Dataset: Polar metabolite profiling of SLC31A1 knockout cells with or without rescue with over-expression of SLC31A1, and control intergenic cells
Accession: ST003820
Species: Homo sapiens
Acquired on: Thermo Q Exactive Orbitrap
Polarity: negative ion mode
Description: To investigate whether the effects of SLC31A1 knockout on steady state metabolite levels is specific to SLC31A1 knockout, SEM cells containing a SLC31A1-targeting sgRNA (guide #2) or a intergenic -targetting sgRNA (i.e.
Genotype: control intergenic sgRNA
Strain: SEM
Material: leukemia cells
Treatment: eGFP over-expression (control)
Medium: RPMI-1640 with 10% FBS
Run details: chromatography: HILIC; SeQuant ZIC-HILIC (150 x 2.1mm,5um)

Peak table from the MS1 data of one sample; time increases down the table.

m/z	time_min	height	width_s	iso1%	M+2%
329.072	8.58	8.6e5	13	-	-
101.004	8.58	8.6e5	8	-	-
307.024	8.58	8.4e5	8	-	-
279.177	8.58	7.6e5	6	-	-
422.080	8.58	5.2e5	8	-	-
369.013	8.58	4.9e5	10	-	-
307.191	8.58	3.9e5	6	-	-
279.082	8.58	3.9e5	6	-	-
479.065	8.58	3.7e5	8	-	-
91.740	8.58	3.5e5	11	-	-
423.076	8.60	8.5e5	10	-	-
203.037	8.61	3.5e6	8	-	-
262.062	8.61	2.4e6	6	-	-
327.057	8.61	2.0e6	10	-	-
232.051	8.61	1.6e6	5	-	-
202.040	8.61	7.7e5	6	-	-
293.069	8.61	6.7e5	6	-	-
243.030	8.61	5.2e5	12	-	-
367.069	8.61	5.1e5	5	-	-
245.030	8.61	4.8e5	10	-	-
290.057	8.61	4.4e5	5	-	-
450.074	8.61	3.9e5	6	-	-
271.025	8.61	3.6e5	8	-	-
347.042	8.61	3.3e5	8	-	-
357.031	8.61	3.0e5	15	-	-
481.081	8.61	3.0e5	6	-	-
249.042	8.63	2.8e6	4	-	-
247.027	8.63	1.3e6	8	-	-
291.053	8.63	1.1e6	6	-	-
248.046	8.63	7.8e5	5	-	-
451.071	8.63	7.5e5	6	-	-
246.030	8.63	3.9e5	3	-	-
383.027	8.63	3.4e6	5	14	10
294.051	8.63	1.4e6	6	-	-
307.071	8.63	9.9e5	7	-	-
322.046	8.63	8.9e5	5	-	-
299.062	8.63	8.2e5	11	-	-
231.032	8.63	7.5e5	4	-	-
262.037	8.63	7.2e5	6	-	-
394.009	8.63	6.4e5	6	-	-
244.987	8.63	4.8e5	24	-	-
412.041	8.63	4.3e5	8	-	-
373.069	8.63	3.9e5	5	-	-
260.046	8.63	3.8e5	5	-	-
324.062	8.63	3.1e5	5	-	-
382.030	8.65	1.4e6	7	-	-
293.032	8.65	9.4e5	7	-	-
413.037	8.65	9.2e5	6	-	-
274.025	8.65	5.8e5	6	-	-
461.004	8.65	4.4e5	5	-	-
546.959	8.66	3.1e6	7	25	12
411.021	8.66	2.8e6	6	11	-
161.026	8.66	2.8e6	13	-	-
334.058	8.66	2.7e6	6	-	-
275.022	8.66	2.3e6	7	-	-
410.025	8.66	1.8e6	4	-	-
322.083	8.66	1.7e6	5	-	-
229.035	8.66	1.5e6	5	-	-
381.011	8.66	1.4e6	4	-	-
159.010	8.66	1.2e6	19	-	-
261.042	8.66	1.2e6	6	-	-
353.090	8.66	1.1e6	3	-	-
325.058	8.66	1.1e6	8	-	-
625.949	8.66	9.4e5	8	27	-
362.985	8.66	8.0e5	3	-	-
488.999	8.66	7.2e5	6	-	-
380.015	8.66	6.8e5	6	-	-
292.888	8.66	6.8e5	6	-	-
333.063	8.66	6.8e5	6	-	-
441.033	8.66	6.4e5	5	-	-
266.804	8.66	6.2e5	2	-	-
229.958	8.66	5.8e5	8	-	-
298.886	8.66	5.7e5	10	-	-
282.014	8.66	5.6e5	4	-	-
294.885	8.66	5.5e5	5	-	-
296.885	8.66	5.4e5	7	-	-
160.030	8.66	5.3e5	8	-	-
333.045	8.66	5.0e5	5	-	-
437.968	8.66	5.0e5	3	-	-
361.057	8.66	4.8e5	6	-	-
289.037	8.66	4.4e5	6	-	-
440.035	8.66	4.3e5	4	-	-
270.798	8.66	4.1e5	6	-	-
506.981	8.66	4.0e5	6	-	-
259.046	8.66	4.0e5	17	-	-
325.094	8.66	3.9e5	6	-	-
264.072	8.66	3.9e5	16	-	-
308.990	8.66	3.4e5	3	-	-
426.954	8.66	3.0e5	11	-	-
242.067	8.66	3.0e5	11	-	-
438.020	8.66	2.7e5	5	-	-
319.995	8.66	2.6e5	5	-	-
362.054	8.68	1.9e6	6	31	-
315.984	8.68	1.5e6	9	-	-
350.078	8.68	1.3e6	6	-	-
235.046	8.68	9.7e5	10	-	-
326.881	8.68	9.3e5	7	-	-
561.969	8.68	8.4e5	10	-	-
262.056	8.68	8.1e5	7	-	-
324.880	8.68	7.9e5	9	-	-
268.801	8.68	6.3e5	7	-	-
438.966	8.68	5.7e5	5	-	-
360.988	8.68	5.2e5	5	-	-
361.990	8.68	4.7e5	8	-	-
359.992	8.68	3.2e5	5	-	-
271.011	8.68	3.0e5	5	-	-
439.016	8.68	2.8e5	6	-	-
189.021	8.69	2.8e6	13	-	-
790.937	8.69	2.7e6	21	31	-
235.991	8.69	2.5e6	10	-	-
181.992	8.69	2.1e6	21	-	-
179.056	8.69	1.8e6	10	-	-
343.979	8.69	1.7e6	7	-	-
217.083	8.69	1.4e6	10	-	-
346.991	8.69	1.2e6	7	-	-
240.003	8.69	1.1e6	7	-	-
217.048	8.69	1.0e6	8	-	-
187.036	8.69	9.6e5	8	-	-
189.052	8.69	8.9e5	14	-	-
217.035	8.69	8.5e5	10	-	-
277.056	8.69	8.0e5	8	-	-
332.916	8.69	7.4e5	15	-	-
283.010	8.69	7.4e5	6	-	-
283.987	8.69	7.0e5	9	-	-
188.025	8.69	6.6e5	13	-	-
303.036	8.69	6.6e5	6	-	-
422.953	8.69	6.6e5	10	-	-
311.005	8.69	5.7e5	10	-	-
325.881	8.69	5.7e5	8	-	-
126.020	8.69	5.6e5	14	-	-
237.987	8.69	5.4e5	7	-	-
267.998	8.69	5.4e5	6	-	-
285.009	8.69	5.0e5	6	-	-
247.994	8.69	4.9e5	8	-	-
220.993	8.69	4.8e5	9	-	-
112.999	8.69	4.5e5	19	-	-
184.025	8.69	4.3e5	24	-	-
261.072	8.69	4.3e5	5	-	-
285.045	8.69	4.2e5	5	-	-
342.977	8.69	4.2e5	5	-	-
409.006	8.69	4.1e5	5	-	-
466.960	8.69	4.0e5	6	-	-
358.972	8.69	3.9e5	10	-	-
233.030	8.69	3.6e5	6	-	-
167.021	8.69	3.1e5	6	-	-
370.972	8.69	3.1e5	6	-	-
251.041	8.69	3.1e5	5	-	-
290.032	8.69	3.0e5	5	-	-
249.025	8.69	3.0e5	8	-	-
310.009	8.69	3.0e5	5	-	-
440.964	8.69	2.7e5	6	-	-
321.063	8.71	8.9e5	11	-	-
313.969	8.71	8.9e5	10	-	-
448.950	8.71	2.9e5	5	-	-
314.965	8.71	2.8e6	10	16	-
192.051	8.71	1.7e6	17	-	-
326.065	8.71	1.7e6	9	13	22
268.018	8.71	1.6e6	8	-	-
308.981	8.71	1.5e6	21	-	-
283.958	8.71	1.3e6	8	-	-
403.093	8.71	1.0e6	16	-	-
156.030	8.71	1.0e6	11	-	-
202.055	8.71	9.3e5	16	-	-
416.947	8.71	8.9e5	5	-	-
170.833	8.71	7.6e5	21	-	-
187.072	8.71	7.4e5	13	-	-
153.868	8.71	7.3e5	22	-	-
102.020	8.71	7.2e5	8	-	-
246.057	8.71	6.5e5	20	-	-
192.040	8.71	6.2e5	10	-	-
171.041	8.71	6.1e5	13	-	-
219.051	8.71	5.7e5	13	-	-
427.052	8.71	5.7e5	6	-	-
238.985	8.71	5.4e5	5	-	-
203.067	8.71	5.3e5	10	-	-
173.057	8.71	5.2e5	10	-	-
159.030	8.71	5.1e5	13	-	-
427.940	8.71	4.7e5	24	-	-
388.983	8.71	4.6e5	7	-	-
420.955	8.71	4.3e5	6	30	-
322.880	8.71	4.3e5	10	-	-
488.003	8.71	4.1e5	6	-	-
318.986	8.71	4.1e5	6	-	-
455.048	8.71	3.9e5	6	-	-
192.981	8.71	3.5e5	6	-	-
383.003	8.71	3.4e5	5	-	-
351.011	8.71	3.3e5	10	-	-
418.940	8.71	3.3e5	5	-	-
248.054	8.71	3.1e5	5	-	-
242.030	8.71	3.0e5	10	-	-
387.987	8.71	2.6e5	6	-	-
285.955	8.73	1.0e6	8	-	-
232.046	8.73	5.5e5	8	-	-
312.908	8.74	2.9e6	14	27	-
130.889	8.74	2.9e6	16	10	36
128.892	8.74	2.5e6	16	-	-
330.919	8.74	2.5e6	11	24	-
290.088	8.74	2.4e6	10	21	-
193.035	8.74	2.1e6	13	-	-
294.009	8.74	1.8e6	8	-	-
336.898	8.74	1.3e6	12	19	-
235.057	8.74	1.2e6	10	-	-
206.067	8.74	1.1e6	17	-	-
196.028	8.74	1.0e6	11	-	-
311.912	8.74	9.0e5	13	-	-
166.018	8.74	8.7e5	13	-	-
194.906	8.74	8.2e5	16	-	-
282.033	8.74	6.9e5	12	-	-
268.002	8.74	6.8e5	7	-	-
118.015	8.74	6.0e5	14	-	-
119.035	8.74	5.8e5	14	-	-
198.017	8.74	5.8e5	14	-	-
329.922	8.74	5.0e5	14	-	-
792.935	8.74	4.8e5	14	-	-
194.059	8.74	4.5e5	8	-	-
257.924	8.74	4.3e5	16	-	-
83.014	8.74	4.0e5	13	-	-
280.995	8.74	3.9e5	11	-	-
299.965	8.74	3.3e5	10	-	-
269.901	8.74	3.1e5	11	-	-
365.008	8.74	3.1e5	11	-	-
302.928	8.74	2.9e5	8	-	-
244.046	8.74	2.8e5	6	-	-
253.056	8.76	1.5e6	14	-	-
371.987	8.76	4.4e5	8	-	-
197.958	8.77	1.6e6	14	-	-
287.911	8.77	1.4e6	13	17	38
310.902	8.77	1.0e6	10	21	-
233.924	8.77	9.8e5	11	-	-
138.002	8.77	9.0e5	19	-	-
199.954	8.77	7.7e5	13	-	-
251.945	8.77	7.1e5	14	-	-
100.040	8.77	6.9e5	13	-	-
135.037	8.77	6.8e5	10	-	-
234.921	8.77	6.5e5	11	-	-
219.062	8.77	5.3e5	13	-	-
346.879	8.77	5.3e5	11	-	-
180.859	8.77	4.8e5	11	-	-
216.993	8.77	4.7e5	8	-	-
253.941	8.77	4.4e5	10	-	-
178.036	8.77	4.4e5	13	-	-
293.013	8.77	4.3e5	8	-	-
169.098	8.77	3.9e5	6	-	-
210.939	8.77	3.9e5	10	-	-
370.869	8.77	3.8e5	10	-	-
259.920	8.77	3.1e5	8	-	-
392.943	8.77	2.7e5	6	-	-
364.991	8.78	2.9e6	16	-	-
307.989	8.78	1.5e6	21	-	-
260.992	8.78	9.1e5	21	-	-
394.938	8.78	7.1e5	11	-	-
366.987	8.78	3.1e5	19	-	-
283.030	8.79	2.5e6	13	-	-
361.007	8.79	1.9e6	12	14	-
268.901	8.79	1.6e6	12	-	-
258.921	8.79	1.5e6	16	-	-
314.905	8.79	1.5e6	12	-	-
154.947	8.79	1.1e6	14	-	-
276.931	8.79	1.1e6	14	-	-
234.931	8.79	1.1e6	12	-	-
183.013	8.79	9.9e5	21	-	-
254.938	8.79	8.6e5	14	-	-
318.010	8.79	8.2e5	14	-	-
180.991	8.79	6.1e5	14	-	-
304.068	8.79	5.8e5	12	-	-
174.041	8.79	5.5e5	16	-	-
360.011	8.79	4.9e5	13	-	-
233.934	8.79	3.7e5	10	-	-
144.006	8.79	3.5e5	6	-	-
231.972	8.79	3.0e5	8	-	-
389.987	8.79	2.9e5	5	-	-
275.935	8.79	2.9e5	10	-	-
380.905	8.79	2.6e5	8	-	-
236.928	8.81	4.1e5	13	-	-
252.941	8.82	2.4e6	14	-	-
204.051	8.82	1.4e6	13	-	-
321.004	8.82	9.9e5	11	-	-
132.030	8.82	6.7e5	16	-	-
352.875	8.82	5.5e5	10	-	-
70.946	8.82	5.0e5	10	-	-
350.875	8.82	5.0e5	10	-	-
160.061	8.82	4.3e5	8	-	-
371.975	8.82	3.6e5	10	-	-
367.105	8.82	3.3e5	13	-	-
178.859	8.82	3.0e5	11	-	-
188.056	8.82	2.9e5	6	-	-
322.980	8.82	2.7e5	8	-	-
286.003	8.82	2.6e5	8	-	-
348.876	8.84	6.1e5	9	-	-
209.934	8.85	3.2e6	14	-	-
166.835	8.85	2.1e6	11	-	-
143.010	8.85	1.9e6	11	-	-
251.003	8.85	1.8e6	10	-	-
185.986	8.85	1.6e6	19	-	-
364.889	8.85	1.4e6	10	-	-
263.041	8.85	1.3e6	11	-	-
211.931	8.85	1.3e6	11	-	-
372.971	8.85	1.2e6	9	16	-
162.041	8.85	1.2e6	16	-	-
362.041	8.85	1.1e6	12	-	-
146.046	8.85	1.0e6	13	-	-
276.987	8.85	9.2e5	19	-	-
134.046	8.85	9.1e5	10	-	-
394.986	8.85	8.9e5	10	-	-
130.015	8.85	8.9e5	17	-	-
99.926	8.85	8.2e5	17	-	-
96.922	8.85	8.0e5	16	-	-
111.009	8.85	8.0e5	11	-	-
270.898	8.85	7.9e5	10	-	-
212.928	8.85	7.5e5	13	-	-
354.876	8.85	6.9e5	11	-	-
390.982	8.85	6.5e5	11	-	-
366.886	8.85	6.5e5	9	-	-
335.016	8.85	6.3e5	16	-	-
250.057	8.85	6.2e5	16	-	-
144.030	8.85	5.8e5	14	-	-
274.057	8.85	5.3e5	9	-	-
331.045	8.85	5.2e5	8	-	-
176.056	8.85	5.1e5	13	-	-
329.028	8.85	4.9e5	11	-	-
310.970	8.85	4.9e5	6	-	-
351.877	8.85	4.4e5	10	-	-
99.020	8.85	4.0e5	8	-	-
353.876	8.85	4.0e5	8	-	-
290.906	8.85	3.8e5	10	-	-
339.057	8.85	3.6e5	11	-	-
245.971	8.85	3.6e5	13	-	-
450.949	8.85	3.1e5	8	-	-
258.062	8.85	3.0e5	5	-	-
174.861	8.85	2.8e5	6	-	-
390.049	8.85	2.8e5	10	-	-
313.033	8.85	2.7e5	6	-	-
294.077	8.85	2.7e5	13	-	-
242.961	8.85	2.6e5	10	-	-
439.149	8.86	2.0e6	8	22	-
363.996	8.86	3.5e5	21	-	-
363.038	8.87	3.6e6	13	16	-
391.033	8.87	2.4e6	8	16	-
294.993	8.87	1.9e6	10	-	-
130.062	8.87	1.7e6	8	-	-
220.046	8.87	1.7e6	5	-	-
318.063	8.87	1.4e6	5	26	-
237.124	8.87	1.4e6	6	-	-
223.046	8.87	1.3e6	6	-	-
168.832	8.87	1.0e6	8	-	-
394.992	8.87	1.0e6	22	-	-
183.006	8.87	9.7e5	22	-	-
162.070	8.87	9.5e5	6	-	-
201.017	8.87	9.5e5	17	-	-
313.061	8.87	8.9e5	7	-	-
236.077	8.87	8.8e5	16	-	-
378.072	8.87	8.2e5	7	-	-
216.051	8.87	8.0e5	14	-	-
74.025	8.87	7.3e5	10	-	-
390.037	8.87	7.2e5	6	-	-
246.062	8.87	6.6e5	11	-	-
241.029	8.87	6.1e5	10	-	-
398.967	8.87	5.5e5	11	-	-
350.031	8.87	5.3e5	9	-	-
175.036	8.87	4.9e5	8	-	-
138.986	8.87	4.4e5	16	-	-
249.109	8.87	4.2e5	5	-	-
202.029	8.87	4.2e5	13	-	-
169.025	8.87	4.1e5	6	-	-
352.028	8.87	4.1e5	10	-	-
607.134	8.87	3.8e5	6	-	-
252.072	8.87	3.7e5	6	-	-
275.054	8.87	3.6e5	11	-	-
288.120	8.87	3.5e5	10	-	-
474.023	8.87	3.1e5	6	-	-
412.072	8.87	3.1e5	6	-	-
260.058	8.87	3.0e5	5	-	-
609.130	8.87	3.0e5	6	-	-
407.989	8.87	2.9e5	11	-	-
356.878	8.87	2.8e5	8	-	-
265.056	8.87	2.6e5	3	-	-
342.960	8.89	8.1e5	7	-	-
275.092	8.89	7.4e5	9	-	-
262.074	8.89	7.4e5	6	-	-
373.082	8.89	5.0e5	8	-	-
283.022	8.89	3.6e5	8	-	-
254.078	8.89	3.4e5	10	-	-
379.069	8.90	3.0e6	9	-	-
293.176	8.90	2.0e6	19	22	-
234.062	8.90	1.9e6	6	-	-
362.994	8.90	1.8e6	27	-	-
173.009	8.90	1.6e6	22	-	-
304.060	8.90	1.3e6	6	-	-
237.061	8.90	1.3e6	8	-	-
168.024	8.90	1.3e6	6	-	-
586.992	8.90	1.0e6	8	16	-
127.004	8.90	1.0e6	19	-	-
306.064	8.90	9.5e5	5	-	-
157.014	8.90	7.9e5	10	-	-
329.153	8.90	7.9e5	4	-	-
383.047	8.90	7.7e5	8	-	-
172.025	8.90	6.8e5	8	-	-
103.999	8.90	6.7e5	13	-	-
201.040	8.90	6.5e5	19	-	-
305.051	8.90	6.3e5	8	-	-
